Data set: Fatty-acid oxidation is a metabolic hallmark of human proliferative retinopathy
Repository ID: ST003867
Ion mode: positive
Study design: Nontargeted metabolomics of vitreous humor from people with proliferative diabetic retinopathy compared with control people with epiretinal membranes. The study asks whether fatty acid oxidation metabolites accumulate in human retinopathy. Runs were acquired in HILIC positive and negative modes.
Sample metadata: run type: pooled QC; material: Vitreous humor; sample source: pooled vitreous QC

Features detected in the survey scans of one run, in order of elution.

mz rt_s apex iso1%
492.223 109 2.0e5 -
223.206 109 1.9e5 -
341.269 109 1.4e5 -
335.258 109 1.2e5 -
239.237 109 1.2e5 -
300.253 109 9.3e4 -
324.138 109 1.2e6 13
255.195 109 5.9e5 -
180.102 109 5.7e5 -
251.201 109 5.1e5 -
265.216 109 4.2e5 -
263.201 109 3.2e5 -
281.211 109 2.9e5 -
283.227 109 2.8e5 -
275.201 109 1.9e5 -
141.127 109 1.8e5 -
408.223 109 1.8e5 -
369.264 109 1.3e5 -
285.185 109 1.3e5 -
318.228 109 1.2e5 -
219.195 110 1.0e6 -
267.196 110 8.7e5 15
322.180 110 8.7e5 -
341.232 110 8.7e5 23
386.290 110 8.1e5 29
363.214 110 7.9e5 23
273.185 110 7.0e5 -
277.128 110 6.1e5 -
157.050 110 5.8e5 -
301.201 110 5.7e5 -
203.091 110 5.7e5 -
287.201 110 3.5e5 -
265.180 110 3.3e5 -
311.222 110 2.8e5 -
233.154 110 2.6e5 -
275.237 110 2.6e5 -
553.187 110 2.3e5 -
289.253 110 2.3e5 -
361.195 110 2.1e5 -
399.191 110 1.8e5 -
177.164 110 1.7e5 -
568.428 110 1.6e5 -
89.563 110 1.3e5 -
145.086 110 1.2e5 -
342.199 110 1.2e5 -
187.148 110 1.2e5 -
155.143 110 1.0e5 -
127.075 110 9.0e5 -
253.180 110 8.7e5 15
359.198 110 6.3e5 -
478.205 110 6.3e5 31
235.169 110 6.3e5 -
449.149 110 5.2e5 -
379.188 110 4.6e5 -
293.211 110 3.6e5 -
209.190 110 3.6e5 -
285.206 110 3.2e5 -
377.209 110 3.2e5 -
205.122 110 2.9e5 -
346.222 110 2.3e5 -
217.143 110 2.1e5 -
351.253 110 1.7e5 -
203.179 110 1.6e5 -
277.144 110 1.6e5 -
319.227 110 1.5e5 -
189.164 110 1.5e5 -
343.212 110 1.4e5 -
131.086 110 1.4e5 -
247.206 110 1.1e5 -
490.265 110 1.0e5 -
113.060 111 1.4e6 -
334.186 111 1.2e6 15
388.160 111 7.1e5 -
227.091 111 6.8e5 -
251.164 111 6.4e5 -
157.086 111 6.1e5 -
299.113 111 5.0e5 -
269.211 111 4.4e5 -
281.175 111 3.9e5 -
327.008 111 3.9e5 -
360.202 111 3.5e5 -
329.005 111 3.4e5 -
243.159 111 3.4e5 -
302.196 111 3.1e5 -
127.112 111 3.1e5 -
371.134 111 2.9e5 -
418.243 111 2.6e5 -
279.196 111 2.5e5 -
159.117 111 2.3e5 -
353.123 111 2.2e5 -
434.238 111 2.2e5 -
233.190 111 2.1e5 -
203.143 111 2.0e5 -
332.207 111 2.0e5 -
251.000 111 2.0e5 -
302.233 111 1.9e5 -
388.233 111 1.9e5 -
297.206 111 1.9e5 -
257.175 111 1.8e5 -
364.196 111 1.7e5 -
353.269 111 1.7e5 -
300.181 111 1.4e5 -
436.254 111 1.3e5 -
221.154 111 6.4e5 -
239.164 111 5.5e5 -
249.149 111 3.1e5 -
263.164 111 2.5e5 -
448.254 111 2.5e5 -
321.242 111 1.9e5 -
247.169 111 1.8e5 -
277.180 111 1.7e5 -
288.144 111 1.7e5 -
406.207 111 1.6e5 -
337.201 111 1.5e5 -
317.196 111 1.5e5 -
261.185 111 1.5e5 -
404.265 111 1.4e5 -
231.138 111 1.4e5 -
383.243 111 1.2e5 -
286.098 111 1.2e5 -
351.216 111 1.1e5 -
337.237 111 1.0e5 -
223.169 112 5.3e5 -
271.190 112 4.2e5 -
301.165 112 3.5e5 -
299.185 112 3.5e5 -
179.143 112 2.9e5 -
285.170 112 2.9e5 -
369.183 112 2.0e5 -
88.022 112 1.9e5 -
374.254 112 1.5e5 -
246.134 112 1.5e5 -
313.201 112 1.5e5 -
362.181 112 1.5e5 -
402.249 112 1.3e5 -
369.227 112 1.2e5 -
343.175 112 1.1e5 -
174.149 112 1.3e6 -
87.044 112 5.7e5 -
140.011 112 5.3e5 -
205.143 112 4.6e5 -
265.104 112 3.2e5 -
129.091 112 2.9e5 -
327.217 112 2.9e5 -
288.181 112 2.8e5 -
276.181 112 2.7e5 -
167.143 112 2.6e5 -
376.197 112 2.2e5 -
217.159 112 2.0e5 -
188.128 112 1.9e5 -
306.191 112 1.7e5 -
321.206 112 1.4e5 -
304.212 112 1.3e5 -
318.191 113 1.4e6 16
259.154 113 6.5e5 -
309.206 113 5.9e5 26
255.159 113 5.6e5 -
241.143 113 5.6e5 -
245.138 113 3.3e5 -
241.107 113 2.5e5 -
261.243 113 2.5e5 -
302.160 113 2.4e5 -
346.186 113 2.1e5 -
336.202 113 2.1e5 -
345.183 113 2.0e5 -
141.055 113 2.0e5 -
327.180 113 1.8e5 -
380.228 113 1.7e5 -
189.148 113 1.7e5 -
525.197 113 1.7e5 -
329.196 113 1.5e5 -
322.186 113 1.5e5 -
230.175 113 1.1e5 -
374.181 113 1.0e5 -
308.207 113 1.5e6 -
163.133 113 1.3e6 -
195.138 113 1.0e6 15
99.044 113 9.5e5 -
173.081 113 7.6e5 -
273.170 113 6.2e5 -
213.148 113 4.6e5 -
276.144 113 4.4e5 -
349.199 113 3.9e5 -
332.170 113 3.9e5 -
392.228 113 3.8e5 -
313.162 113 3.6e5 -
145.122 113 3.2e5 -
271.154 113 3.0e5 -
244.154 113 2.9e5 -
320.170 113 2.7e5 -
229.107 113 2.3e5 -
348.202 113 2.3e5 -
262.165 113 2.1e5 -
404.228 113 2.0e5 -
330.191 113 1.8e5 -
295.154 113 1.8e5 -
380.220 113 1.6e5 -
360.238 113 1.5e5 -
372.202 113 1.2e5 -
212.136 113 1.1e5 -
311.149 113 9.1e4 -
327.253 114 1.0e6 19
133.065 114 8.0e5 17
309.242 114 7.8e5 -
345.264 114 7.0e5 -
107.070 114 5.0e5 -
111.044 114 4.5e5 -
229.143 114 3.4e5 -
201.112 114 3.2e5 -
274.129 114 2.5e5 -
390.212 114 2.4e5 -
374.217 114 2.3e5 -
175.112 114 2.0e5 -
437.267 114 2.0e5 -
316.176 114 1.9e5 -
357.227 114 1.8e5 -
315.144 114 1.7e5 -
218.139 114 1.6e5 -
390.249 114 1.6e5 -
339.180 114 1.5e5 -
464.249 114 1.5e5 -
325.165 114 1.4e5 -
287.149 114 1.2e5 -
130.086 114 1.0e5 -
274.165 114 9.6e5 -
289.274 114 5.8e5 -
355.224 114 4.2e5 -
272.149 114 3.9e5 -
429.227 114 2.6e5 -
372.238 114 2.2e5 -
148.025 114 2.1e5 -
246.170 114 1.8e5 -
319.284 114 1.5e5 -
348.165 114 1.2e5 -
364.233 114 1.2e5 -
314.232 114 8.9e4 -
91.054 115 9.7e5 -
415.235 115 4.7e5 -
173.096 115 1.8e5 -
355.284 115 1.6e5 -
160.023 115 1.4e5 -
105.033 115 1.1e5 -
366.373 115 9.7e5 18
416.226 115 4.5e5 -
354.285 115 3.4e5 -
368.389 115 1.9e5 -
99.811 115 1.4e5 -
132.081 115 1.3e5 -
414.985 115 1.2e5 -
147.065 116 1.2e6 -
129.055 116 7.8e5 -
299.162 116 7.3e5 -
277.107 116 5.9e5 -
421.232 116 3.8e5 -
416.176 116 2.9e5 -
459.249 116 2.8e5 46
104.052 116 2.5e5 -
446.254 116 2.3e5 -
414.255 116 1.8e5 -
145.050 116 1.5e5 -
185.096 116 1.4e5 -
108.058 116 1.4e5 -
115.054 116 1.3e5 -
120.087 116 9.3e4 -
340.357 117 1.2e6 21
103.801 117 8.7e5 -
402.285 117 6.1e5 -
136.022 117 5.7e5 -
279.123 117 5.0e5 -
260.149 117 4.2e5 -
127.039 117 4.2e5 -
117.070 117 4.1e5 -
105.070 117 3.7e5 -
203.107 117 2.6e5 -
488.301 117 2.4e5 -
320.207 117 2.3e5 -
349.237 117 2.3e5 -
342.227 117 1.8e5 -
85.028 117 1.8e5 -
217.122 117 1.5e5 -
259.118 117 1.5e5 -
254.211 117 9.9e5 23
321.315 117 9.1e5 31
256.227 117 6.2e5 -
275.258 117 5.7e5 -
343.248 117 4.3e5 -
360.275 117 4.2e5 -
278.160 117 3.6e5 -
376.233 117 3.2e5 -
307.227 117 3.0e5 -
213.102 117 2.4e5 -
444.308 117 2.2e5 -
298.137 117 1.6e5 -
331.130 117 1.5e5 -
675.676 118 7.5e5 45
450.270 118 5.2e5 -
325.237 118 4.6e5 -
272.222 118 4.5e5 -
252.144 118 3.1e5 -
84.584 118 2.4e5 -
273.133 118 2.4e5 -
145.101 118 2.0e5 -
192.151 118 2.0e5 -
236.201 118 1.8e5 -
309.133 118 1.6e5 -
215.089 118 1.1e5 -
163.148 118 1.3e6 20
175.148 118 1.3e6 14
181.159 118 9.1e5 -
237.185 118 9.0e5 -
450.233 118 6.2e5 -
408.309 118 4.7e5 -
242.175 118 4.1e5 -
224.165 118 3.7e5 -
94.065 118 2.5e5 -
375.201 118 1.8e5 -
409.175 118 1.7e5 -
86.060 118 1.6e5 -
200.201 118 1.4e5 -
168.110 118 1.2e5 -
227.164 119 8.8e5 12
218.118 119 6.0e5 -
245.175 119 5.7e5 -
247.227 119 5.6e5 -
239.128 119 5.6e5 -
334.311 119 5.1e5 -
170.154 119 4.6e5 -
312.326 119 4.5e5 -
431.384 119 4.4e5 -
131.086 119 3.2e5 -
190.123 119 3.1e5 -
381.218 119 2.6e5 -
250.178 119 1.9e5 -
508.312 119 1.8e5 -
238.217 119 1.6e5 -
325.118 119 1.5e5 -
455.189 119 1.2e5 -
310.311 119 1.2e6 26
401.337 119 8.2e5 25
85.076 119 3.8e5 -
234.134 119 3.6e5 -
355.296 119 3.1e5 -
437.267 119 2.9e5 -
332.207 119 2.9e5 -
315.180 119 2.7e5 -
478.197 119 2.5e5 -
359.206 119 1.6e5 -
350.181 119 9.5e4 -
211.133 120 7.8e5 20
382.368 120 2.3e5 -
180.138 120 1.6e5 -
329.196 120 1.5e5 -
324.202 120 1.4e5 -
269.128 120 1.1e5 -
399.322 120 1.4e6 21
279.019 120 7.5e5 -
431.316 120 7.4e5 32
329.157 120 3.5e5 -
390.313 120 2.1e5 -
352.233 120 1.8e5 -
193.086 120 1.5e5 -
346.223 120 1.4e5 -
122.096 120 9.4e4 -
192.138 121 1.2e6 12
336.202 121 9.1e5 13
404.301 121 6.1e5 -
405.240 121 4.3e5 -
341.157 121 2.8e5 -
409.256 121 2.8e5 -
292.176 121 2.7e5 -
364.233 121 2.1e5 -
297.206 121 1.9e5 -
347.316 121 1.6e5 -
349.246 121 1.4e5 -
295.014 121 1.4e5 -
407.239 121 1.3e5 -
245.102 121 1.3e5 -
423.251 121 1.2e5 -
212.201 121 1.1e6 -
395.363 121 8.0e5 21
493.170 121 7.2e5 24
376.319 121 6.6e5 25
491.173 121 6.3e5 23
80.049 121 6.1e5 -
508.436 121 4.1e5 -
229.120 121 3.2e5 -
331.175 121 2.8e5 -
101.096 121 2.7e5 -
511.181 121 2.6e5 -
208.191 121 2.5e5 -
333.300 121 2.3e5 -
82.065 121 2.0e5 -
533.162 121 1.8e5 -
337.310 121 1.8e5 -
350.326 121 1.6e5 -
373.201 122 1.0e6 24
97.101 122 7.7e5 -
149.060 122 6.3e5 -
381.225 122 6.0e5 -
118.086 122 5.9e5 -
